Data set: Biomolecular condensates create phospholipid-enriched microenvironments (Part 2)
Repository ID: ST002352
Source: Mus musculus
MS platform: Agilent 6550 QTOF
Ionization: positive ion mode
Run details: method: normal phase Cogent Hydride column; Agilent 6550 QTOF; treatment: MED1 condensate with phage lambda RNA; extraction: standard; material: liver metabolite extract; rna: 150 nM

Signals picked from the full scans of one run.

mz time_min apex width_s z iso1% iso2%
256.2 0.13 1.5e3 7 - - -
393.4 0.13 1.2e3 13 - - -
431.3 0.13 7.3e2 4 - - -
143.1 0.14 2.8e3 8 - - -
354.3 0.14 9.5e2 4 - - -
135.1 0.16 1.7e3 10 - - -
192.1 0.18 1.4e3 7 - - -
274.2 0.18 6.6e2 11 - - -
466.4 0.18 5.9e2 8 - - -
337.3 0.20 1.4e3 8 - - -
172.1 0.20 1.3e3 6 - - -
136.1 0.20 1.1e3 7 - - -
526.5 0.20 1.0e3 18 - - -
354.3 0.20 1.0e3 16 - - -
202.2 0.20 9.5e2 5 - - -
479.4 0.20 9.0e2 8 - - -
154.1 0.20 8.4e2 12 - - -
333.3 0.20 7.9e2 12 - - -
472.4 0.20 7.8e2 10 - - -
220.1 0.20 6.5e2 15 - - -
185.2 0.21 6.9e3 12 - - -
158.2 0.21 4.8e3 10 - - -
139.1 0.21 2.6e3 11 - - -
279.2 0.21 1.8e3 22 - - -
141.1 0.21 1.1e3 13 - - -
197.2 0.21 9.7e2 11 - - -
438.4 0.21 9.6e2 6 - - -
382.4 0.21 9.6e2 9 - - -
393.3 0.21 9.5e2 19 - - -
373.3 0.21 8.4e2 7 - - -
107.1 0.21 8.3e2 9 - - -
291.2 0.21 7.6e2 6 - - -
509.5 0.23 1.1e3 15 - - -
447.3 0.23 7.0e2 9 - - -
298.3 0.24 1.7e3 10 - - -
189.1 0.24 6.4e2 9 - - -
369.3 0.26 1.8e3 19 - - -
271.2 0.26 1.7e3 8 - - -
566.5 0.26 1.2e3 13 - - -
235.2 0.26 9.7e2 8 - - -
